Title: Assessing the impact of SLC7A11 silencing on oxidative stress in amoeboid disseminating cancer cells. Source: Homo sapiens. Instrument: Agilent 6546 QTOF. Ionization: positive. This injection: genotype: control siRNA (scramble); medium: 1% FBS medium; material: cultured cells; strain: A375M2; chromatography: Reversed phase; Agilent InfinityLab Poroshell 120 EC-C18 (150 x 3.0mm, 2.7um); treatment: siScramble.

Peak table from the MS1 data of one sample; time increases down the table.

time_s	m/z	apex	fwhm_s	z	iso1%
494	1302.397	4.6e3	12	-	-
495	433.383	2.4e4	14	-	-
495	313.083	1.8e4	14	-	-
495	1044.232	1.0e4	14	1	46
495	295.073	8.7e3	12	-	-
495	1319.391	7.9e3	10	-	-
495	433.508	6.8e3	13	-	-
495	433.059	5.5e3	11	-	-
495	1513.974	5.4e3	10	-	-
495	1514.307	5.3e3	13	1	72
495	577.177	4.7e3	11	-	-
496	890.249	2.5e4	14	1	38
496	1063.208	1.7e4	16	1	47
496	459.125	1.4e4	17	-	-
496	633.059	1.2e4	16	1	35
496	477.315	1.1e4	4	-	-
496	474.089	1.1e4	16	-	-
496	909.227	8.6e3	15	-	-
496	277.117	8.6e3	6	-	-
496	537.183	8.4e3	12	-	-
496	1255.138	6.4e3	15	1	45
496	112.021	5.7e3	13	-	-
496	204.067	5.7e3	13	-	-
496	259.106	5.5e3	5	-	-
496	437.108	5.2e3	15	-	-
497	376.115	2.0e4	13	1	22
497	472.088	1.7e4	16	-	-
497	384.770	1.3e4	5	-	-
497	100.075	9.7e3	22	-	-
497	905.212	8.5e3	15	-	-
497	398.097	6.1e3	16	-	-
497	295.139	5.6e3	5	-	-
497	1387.387	5.5e3	11	-	-
497	768.532	4.6e3	4	-	-
497	312.048	4.6e3	16	-	-
498	1473.357	1.6e4	13	-	-
498	129.065	1.2e4	14	-	-
498	107.060	1.1e4	14	-	-
498	1511.302	9.0e3	14	-	-
498	114.000	7.7e3	14	-	-
498	372.114	6.0e3	12	-	-
498	1297.898	5.2e3	11	1	84
498	1513.953	5.2e3	11	2	118
498	257.075	4.9e3	12	-	-
498	102.054	4.6e3	17	-	-
499	889.246	1.9e4	14	-	-
499	258.089	1.6e4	14	1	29
499	153.065	1.5e4	15	-	-
499	330.122	1.2e4	9	-	-
499	259.073	1.2e4	14	-	-
499	441.330	1.1e4	5	-	-
499	142.031	1.0e4	14	-	-
499	372.107	8.8e3	7	-	-
499	185.037	8.0e3	15	-	-
499	1515.458	7.4e3	11	1	45
499	126.062	6.5e3	20	-	-
499	129.995	6.1e3	14	-	-
499	433.535	5.6e3	7	-	-
499	827.760	5.2e3	5	3	182
499	1297.886	5.2e3	9	1	100
499	1514.453	4.8e3	10	2	120
500	1335.341	1.3e4	14	1	60
500	239.084	1.2e4	14	-	-
500	438.092	8.5e3	16	-	-
500	433.436	8.4e3	11	3	52
500	231.043	8.0e3	13	-	-
500	1475.358	7.6e3	12	1	97
500	709.941	7.2e3	7	-	-
500	332.107	6.0e3	13	-	-
500	115.001	5.6e3	14	-	-
500	289.086	5.3e3	10	-	-
500	213.068	5.1e3	14	-	-
500	1385.368	4.9e3	11	2	107
500	433.816	4.9e3	8	-	-
500	1475.382	4.7e3	10	-	-
500	993.305	4.6e3	5	-	-
500	910.229	4.6e3	15	-	-
500	433.789	4.6e3	13	-	-
501	904.215	2.0e4	14	-	-
501	160.042	1.9e4	15	-	-
501	230.047	1.6e4	14	-	-
501	331.113	1.5e4	14	-	-
501	128.033	1.1e4	14	-	-
501	433.409	1.0e4	14	3	50
501	372.103	9.8e3	14	-	-
501	202.081	9.6e3	11	-	-
501	108.044	9.6e3	17	-	-
501	233.058	9.4e3	14	-	-
501	1319.371	9.1e3	14	1	81
501	709.652	8.2e3	6	-	-
501	1495.335	7.7e3	14	1	67
501	326.076	7.6e3	17	-	-
501	266.094	7.2e3	14	-	-
501	113.012	7.2e3	14	-	-
501	434.386	6.4e3	11	-	-
501	229.063	5.6e3	12	-	-
501	1385.379	5.5e3	11	2	97
501	433.901	5.1e3	13	-	-
501	1513.307	4.7e3	11	-	-
501	1387.876	4.6e3	10	-	-
502	369.211	2.1e4	6	-	-
502	187.053	7.8e3	14	-	-
502	1065.209	7.1e3	13	1	87
502	114.008	7.0e3	14	-	-
502	1217.191	6.5e3	15	1	53
502	710.225	5.5e3	4	-	-
503	181.060	2.5e4	11	1	9
503	197.989	1.4e4	17	-	-
503	144.064	1.2e4	6	-	-
503	650.049	1.0e4	17	-	-
503	473.087	9.8e3	16	-	-
503	530.188	9.2e3	7	-	-
503	1101.153	8.8e3	17	1	45
503	1085.187	8.3e3	16	-	-
503	116.034	6.8e3	10	-	-
503	291.074	6.7e3	13	-	-
503	632.073	5.3e3	18	-	-
503	651.044	5.0e3	15	-	-
503	925.187	4.6e3	15	-	-
504	823.008	1.7e4	7	1	31
504	653.062	1.4e4	6	1	34
504	684.993	1.2e4	5	-	-
504	844.987	9.8e3	6	-	-
504	141.101	8.6e3	4	-	-
504	860.956	7.6e3	6	-	-
504	807.043	7.4e3	5	-	-
504	343.000	5.7e3	5	-	-
504	829.021	5.3e3	4	-	-
504	396.259	4.9e3	5	-	-
504	372.123	4.8e3	11	-	-
505	477.100	2.0e4	5	1	31
505	669.026	1.4e4	7	1	27
505	244.062	8.6e3	5	-	-
505	675.044	6.8e3	5	-	-
505	691.008	5.6e3	5	-	-
505	499.081	4.8e3	5	-	-
505	866.968	4.6e3	6	-	-
505	258.169	4.6e3	10	-	-
506	109.942	1.1e4	20	-	-
506	440.112	7.0e3	6	-	-
506	768.531	5.9e3	6	-	-
507	295.138	1.7e4	8	-	-
507	585.371	1.3e4	5	1	38
507	102.091	1.2e4	8	-	-
507	235.118	9.6e3	9	-	-
507	123.116	8.8e3	5	-	-
507	397.304	7.0e3	4	-	-
507	302.194	5.0e3	6	-	-
507	414.847	5.0e3	20	-	-
508	214.927	1.8e4	12	-	-
508	374.903	1.4e4	21	1	21
508	298.095	8.8e3	5	-	-
508	321.150	8.2e3	9	-	-
508	278.905	7.0e3	21	-	-
508	157.082	5.3e3	4	-	-
508	121.050	5.2e3	19	-	-
508	396.885	5.1e3	5	-	-
509	727.661	5.1e3	7	-	-
510	709.931	1.9e4	7	-	-
510	258.881	9.8e3	22	-	-
510	827.750	7.9e3	7	-	-
510	102.942	7.6e3	20	-	-
510	621.440	6.0e3	5	-	-
510	176.979	5.2e3	21	-	-
510	834.246	5.0e3	5	-	-
510	228.923	4.8e3	20	-	-
511	827.919	2.3e4	7	3	95
511	362.757	2.0e4	5	2	31
511	828.419	1.7e4	7	-	-
511	709.787	1.6e4	7	-	-
511	710.074	1.6e4	7	-	-
511	710.363	1.2e4	5	-	-
511	828.749	9.5e3	6	-	-
511	993.497	9.3e3	9	-	-
511	239.966	9.0e3	21	-	-
511	200.928	7.7e3	22	-	-
511	993.305	6.7e3	6	1	48
511	993.902	6.6e3	5	-	-
511	709.647	6.5e3	9	1	70
511	710.504	6.5e3	6	-	-
511	857.409	6.0e3	9	2	57
511	997.898	5.1e3	5	-	-
511	863.903	4.5e3	5	-	-
512	428.827	2.5e4	22	-	-
512	180.929	2.0e4	21	-	-
512	710.219	1.6e4	6	-	-
512	218.939	1.4e4	23	-	-
512	828.758	7.9e3	7	-	-
512	414.840	7.4e3	21	-	-
512	993.506	6.6e3	14	-	-
512	295.092	6.6e3	6	-	-
512	218.066	5.3e3	5	-	-
512	857.248	4.5e3	6	3	173
513	246.933	1.3e4	21	-	-
513	140.949	1.3e4	22	-	-
513	302.891	9.9e3	18	-	-
513	306.190	9.8e3	6	-	-
513	993.697	6.8e3	7	-	-
513	397.217	6.5e3	4	-	-
513	282.892	6.2e3	19	-	-
513	233.890	5.1e3	18	-	-
513	224.886	4.7e3	18	-	-
514	298.869	1.6e4	20	-	-
514	117.930	1.1e4	21	-	-
514	626.769	7.3e3	23	-	-
514	396.878	5.9e3	6	-	-
514	218.910	5.8e3	21	-	-
514	197.923	4.7e3	19	-	-
514	764.787	4.6e3	9	-	-
515	198.939	2.2e4	21	1	21
515	144.101	1.8e4	6	-	-
515	209.091	6.2e3	19	-	-
515	100.963	5.1e3	20	-	-
515	648.751	4.5e3	37	-	-
516	376.892	1.1e4	21	-	-
516	126.936	9.0e3	19	-	-
516	136.930	8.8e3	20	-	-
517	848.926	5.0e3	11	3	78
517	526.360	4.7e3	11	2	74
517	134.099	4.6e3	20	-	-
518	155.081	2.0e4	5	-	-
518	244.062	7.6e3	4	-	-
518	731.363	6.0e3	4	-	-
518	711.936	5.1e3	6	-	-
518	237.083	5.0e3	5	-	-
518	261.089	5.0e3	4	-	-
519	987.907	2.4e4	5	1	46
519	706.652	2.2e4	5	-	-
519	618.072	2.2e4	5	-	-
519	705.794	2.1e4	4	1	55
519	988.708	1.8e4	5	-	-
519	617.946	1.7e4	5	-	-
519	618.198	1.7e4	6	-	-
519	992.704	1.5e4	4	-	-
519	987.705	1.3e4	5	-	-
519	617.822	1.3e4	6	2	69
519	852.917	1.2e4	6	3	120
519	852.750	1.1e4	6	2	128
519	859.240	1.1e4	5	3	116
519	992.503	1.0e4	6	-	-
519	711.643	9.9e3	4	-	-
519	829.916	9.8e3	6	-	-
519	1023.703	9.8e3	4	-	-
519	711.500	9.4e3	5	-	-
519	992.300	9.3e3	5	-	-
519	1023.301	9.0e3	6	-	-
519	1023.501	8.6e3	6	-	-
519	992.912	8.2e3	5	-	-
519	853.420	8.0e3	5	-	-
519	1027.897	7.7e3	4	-	-
519	922.005	7.5e3	7	1	58
519	859.077	7.4e3	5	3	135
519	829.748	7.1e3	6	3	175
519	711.786	7.1e3	5	-	-
519	711.358	7.0e3	6	-	-
519	1234.881	6.5e3	7	2	107
519	731.217	5.8e3	6	-	-
519	1030.887	5.5e3	6	-	-
519	882.413	5.5e3	7	-	-
519	1027.695	5.2e3	5	-	-
519	856.920	5.2e3	6	-	-
519	1028.093	5.2e3	7	-	-
519	618.446	5.1e3	5	-	-
519	995.694	5.1e3	6	-	-
519	736.923	5.0e3	6	-	-
519	996.896	4.9e3	5	-	-
519	1058.491	4.8e3	5	-	-
520	227.174	8.8e3	7	-	-
520	992.900	8.5e3	5	-	-
520	1023.102	7.8e3	5	1	46
520	295.127	6.7e3	4	-	-
520	585.371	6.5e3	6	-	-
520	830.249	6.3e3	6	-	-
520	230.889	6.2e3	21	-	-
520	1234.628	5.8e3	7	2	135
520	617.696	5.5e3	5	-	-
520	827.252	5.3e3	5	2	52
520	1058.698	5.2e3	4	-	-
520	1031.290	5.0e3	4	-	-
520	827.418	4.9e3	4	-	-
520	888.565	4.8e3	5	-	-
520	711.927	4.8e3	5	-	-
520	211.106	4.7e3	6	-	-
520	251.099	4.6e3	5	-	-
520	857.082	4.6e3	9	-	-
521	249.156	2.2e4	8	1	19
521	736.637	6.3e3	4	-	-
521	200.899	4.7e3	19	-	-
522	118.946	5.8e3	20	-	-
522	859.586	5.6e3	6	-	-
522	200.937	5.3e3	21	-	-
523	261.142	5.5e3	5	-	-
524	252.864	1.3e4	16	-	-
525	455.942	8.6e3	13	-	-
525	844.433	6.1e3	13	2	78
526	164.088	1.7e4	11	-	-
526	613.898	1.2e4	10	-	-
526	409.943	8.9e3	10	-	-
526	607.881	7.4e3	11	-	-
526	783.841	6.9e3	11	-	-
526	475.968	5.9e3	9	-	-
527	276.020	2.3e4	9	2	34
527	152.055	2.1e4	10	-	-
527	358.003	1.9e4	10	-	-
527	461.958	1.8e4	8	-	-
527	383.128	1.8e4	9	-	-
527	551.045	1.5e4	10	1	18
527	613.015	1.4e4	9	-	-
527	152.037	1.3e4	9	-	-
527	310.019	1.1e4	9	-	-
527	124.060	1.1e4	9	-	-
527	597.038	1.1e4	9	-	-
527	399.988	1.0e4	9	-	-
527	353.100	8.8e3	8	-	-
527	761.862	8.7e3	10	-	-
527	122.027	8.3e3	10	-	-
527	764.953	7.9e3	8	-	-
527	264.897	7.4e3	22	-	-
527	114.033	7.0e3	11	-	-
527	110.975	5.7e3	11	-	-
527	236.886	5.4e3	16	-	-
527	154.052	5.2e3	9	-	-
527	277.019	5.2e3	9	-	-
527	214.015	5.1e3	8	-	-
527	321.128	5.0e3	4	-	-
527	767.873	4.8e3	11	-	-
528	742.972	2.2e4	8	1	20
528	164.001	2.1e4	9	-	-
528	166.017	1.6e4	10	-	-
528	591.915	1.6e4	10	-	-
528	515.074	1.5e4	7	1	23
528	212.075	1.4e4	8	-	-
528	387.962	1.1e4	8	-	-
528	726.995	8.8e3	9	1	29
528	246.025	8.7e3	10	-	-
528	375.983	8.7e3	10	-	-
528	571.913	7.9e3	10	-	-
528	378.008	7.5e3	10	-	-
528	138.022	6.6e3	11	-	-
528	127.023	6.2e3	8	-	-
528	136.006	6.1e3	9	-	-
528	805.825	5.9e3	9	-	-
528	111.028	5.3e3	9	-	-
528	224.905	5.0e3	30	-	-
528	513.085	4.5e3	7	-	-
529	569.932	2.5e4	10	1	15
529	198.060	1.4e4	10	1	19
529	169.065	1.4e4	8	2	32
529	440.861	9.3e3	11	-	-
529	312.038	6.5e3	8	-	-
529	200.020	6.4e3	8	-	-
529	110.014	5.8e3	11	-	-
529	111.010	5.6e3	10	-	-
529	389.077	5.3e3	7	-	-
529	153.057	5.1e3	8	-	-
529	373.007	4.8e3	10	-	-
530	396.895	1.8e4	10	-	-
530	585.899	1.5e4	11	1	18
530	120.011	1.4e4	9	-	-
530	338.002	1.2e4	10	1	37
530	100.027	1.1e4	10	-	-
530	374.914	1.1e4	10	-	-
530	755.121	6.7e3	5	-	-
530	179.050	5.4e3	8	-	-
531	384.138	2.4e4	4	1	25
531	576.079	1.7e4	4	-	-
531	122.044	1.6e4	10	-	-
531	117.069	1.6e4	5	-	-
531	541.212	1.5e4	5	1	42
531	150.039	1.3e4	10	-	-
531	598.057	1.2e4	6	-	-
531	189.082	1.2e4	7	-	-
531	258.004	1.1e4	9	-	-
531	160.074	1.0e4	6	-	-
531	771.097	1.0e4	5	1	43
531	614.024	9.7e3	5	-	-
531	557.188	8.7e3	5	-	-
531	562.090	8.5e3	5	-	-
531	116.049	8.4e3	5	-	-
531	227.078	7.9e3	6	-	-
531	314.180	7.4e3	7	-	-
531	116.061	6.9e3	5	-	-
531	390.964	6.6e3	10	-	-
531	462.969	6.0e3	6	-	-
531	620.043	5.9e3	4	-	-
531	103.053	5.7e3	6	-	-
531	440.983	5.3e3	6	-	-
531	154.070	5.2e3	10	-	-
531	447.003	4.5e3	4	-	-
532	141.056	8.5e3	5	-	-
532	456.952	5.6e3	5	-	-
533	419.005	4.7e3	4	-	-
534	406.170	1.8e4	5	1	24
534	394.851	6.4e3	68	-	-
534	676.754	5.3e3	10	-	-
535	473.167	6.6e3	15	-	-
535	174.877	6.0e3	47	-	-
535	199.940	5.0e3	20	-	-
536	319.134	1.1e4	7	-	-
536	200.928	8.0e3	21	-	-
